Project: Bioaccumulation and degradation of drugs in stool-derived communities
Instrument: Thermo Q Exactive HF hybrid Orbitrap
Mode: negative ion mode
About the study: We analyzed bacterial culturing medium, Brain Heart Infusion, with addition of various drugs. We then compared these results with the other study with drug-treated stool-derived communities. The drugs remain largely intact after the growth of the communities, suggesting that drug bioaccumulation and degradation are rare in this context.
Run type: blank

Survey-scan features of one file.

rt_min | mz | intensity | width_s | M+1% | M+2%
0.87 | 134.0135 | 1.3e5 | 4 | - | -
0.87 | 61.0093 | 1.0e5 | 9 | - | -
0.87 | 88.0079 | 9.6e4 | 6 | - | -
0.87 | 150.0227 | 6.8e4 | 6 | - | -
0.87 | 203.0209 | 6.3e4 | 5 | - | -
0.87 | 234.9465 | 5.9e4 | 11 | - | -
0.87 | 384.8452 | 5.1e4 | 15 | - | -
0.87 | 158.0115 | 4.9e4 | 3 | - | -
0.87 | 85.0286 | 4.0e4 | 8 | - | -
0.87 | 298.9430 | 3.6e4 | 3 | - | -
0.87 | 151.0222 | 9.7e4 | 6 | - | -
0.87 | 265.8503 | 5.0e4 | 11 | - | -
0.87 | 262.9496 | 4.6e4 | 4 | - | -
0.87 | 338.8593 | 4.3e4 | 10 | - | -
0.87 | 262.9416 | 3.6e4 | 5 | - | -
0.87 | 298.8791 | 3.5e4 | 6 | - | -
0.87 | 118.0402 | 3.4e4 | 8 | - | -
0.87 | 171.1022 | 3.0e4 | 4 | - | -
0.88 | 190.8808 | 5.4e4 | 10 | - | -
0.88 | 185.0064 | 4.0e4 | 4 | - | -
0.88 | 162.0165 | 2.9e4 | 5 | - | -
0.88 | 142.9953 | 2.7e4 | 2 | - | -
0.89 | 238.9121 | 1.5e5 | 8 | - | -
0.89 | 272.9705 | 1.1e5 | 6 | - | -
0.89 | 349.8672 | 8.4e4 | 21 | - | -
0.89 | 174.9637 | 5.8e4 | 14 | - | -
0.89 | 131.0127 | 5.2e4 | 5 | - | -
0.89 | 184.9926 | 5.2e4 | 9 | - | -
0.89 | 164.9834 | 4.9e4 | 7 | - | -
0.89 | 241.0328 | 4.5e4 | 3 | - | -
0.89 | 326.8301 | 4.1e4 | 9 | 84 | -
0.89 | 161.9349 | 4.0e4 | 8 | - | -
0.89 | 187.9283 | 3.8e4 | 7 | - | -
0.89 | 228.8833 | 6.6e4 | 9 | - | -
0.89 | 194.9238 | 4.0e4 | 18 | - | -
0.89 | 150.0257 | 3.6e4 | 5 | - | -
0.89 | 150.0012 | 2.8e4 | 4 | - | -
0.89 | 242.9070 | 2.8e4 | 6 | - | -
0.90 | 159.9385 | 7.5e4 | 11 | - | -
0.90 | 252.9805 | 6.9e4 | 16 | - | -
0.90 | 137.9904 | 6.2e4 | 10 | - | -
0.90 | 288.9653 | 3.8e4 | 10 | - | -
0.90 | 305.0046 | 3.7e4 | 5 | - | -
0.90 | 207.0693 | 3.4e4 | 5 | - | -
0.90 | 261.0181 | 3.0e4 | 3 | - | -
0.91 | 117.0742 | 4.3e4 | 22 | - | -
0.91 | 145.0136 | 4.1e4 | 5 | - | -
0.91 | 290.8541 | 2.5e4 | 4 | - | -
0.91 | 237.9160 | 4.4e4 | 8 | - | -
0.91 | 215.0093 | 3.7e4 | 8 | - | -
0.91 | 192.0226 | 3.5e4 | 2 | - | -
0.91 | 102.0188 | 2.7e4 | 5 | - | -
0.92 | 289.0286 | 3.8e4 | 4 | - | -
0.92 | 109.0095 | 3.7e4 | 8 | - | -
0.92 | 65.0136 | 3.4e4 | 3 | - | -
0.92 | 315.0086 | 3.2e4 | 3 | - | -
0.92 | 192.0662 | 2.7e4 | 4 | - | -
0.92 | 242.9895 | 2.6e4 | 1 | - | -
0.92 | 423.0287 | 2.5e4 | 3 | - | -
0.92 | 264.9472 | 3.3e4 | 5 | - | -
0.92 | 336.9932 | 2.9e4 | 3 | - | -
0.92 | 148.0209 | 2.7e4 | 2 | - | -
0.92 | 135.0055 | 2.6e4 | 2 | - | -
0.93 | 148.9181 | 4.3e4 | 31 | - | -
0.93 | 200.9496 | 4.0e4 | 23 | - | -
0.93 | 295.0207 | 3.9e4 | 7 | - | -
0.93 | 203.0921 | 2.6e4 | 2 | - | -
0.93 | 185.0450 | 5.5e4 | 16 | - | -
0.93 | 161.0024 | 3.4e4 | 6 | - | -
0.93 | 243.0873 | 3.1e4 | 12 | - | -
0.94 | 77.0035 | 4.2e4 | 17 | - | -
0.94 | 198.9540 | 4.1e4 | 16 | - | -
0.94 | 152.0347 | 3.0e4 | 3 | - | -
0.94 | 308.8638 | 2.7e4 | 5 | - | -
0.95 | 145.0074 | 3.4e4 | 1 | - | -
0.95 | 269.0223 | 3.3e4 | 7 | - | -
0.95 | 174.9258 | 3.3e4 | 15 | - | -
0.95 | 161.8418 | 3.0e4 | 7 | - | -
0.95 | 187.1083 | 2.7e4 | 2 | - | -
0.95 | 184.0069 | 2.7e4 | 4 | - | -
0.95 | 207.9308 | 7.9e4 | 37 | - | -
0.95 | 239.9029 | 7.2e4 | 42 | - | -
0.95 | 109.0099 | 4.9e4 | 3 | - | -
0.95 | 80.9740 | 3.4e4 | 2 | - | -
0.95 | 433.0313 | 3.3e4 | 9 | - | -
0.95 | 581.5264 | 3.1e4 | 1 | - | -
0.95 | 142.9953 | 2.8e4 | 1 | - | -
0.95 | 368.9997 | 2.5e4 | 3 | - | -
0.96 | 137.0237 | 1.2e5 | 13 | - | -
0.96 | 387.8426 | 3.9e4 | 4 | - | -
0.96 | 294.8305 | 3.4e4 | 11 | - | -
0.96 | 91.0293 | 3.3e4 | 4 | - | -
0.96 | 61.9785 | 2.9e4 | 17 | - | -
0.96 | 276.0178 | 7.7e4 | 42 | - | -
0.96 | 100.9524 | 3.0e4 | 4 | - | -
0.96 | 124.9542 | 3.6e4 | 15 | - | -
0.96 | 115.0199 | 2.9e4 | 5 | - | -
0.97 | 113.0078 | 1.6e5 | 5 | - | -
0.97 | 91.0194 | 6.7e4 | 4 | - | -
0.97 | 265.0108 | 4.9e4 | 56 | - | -
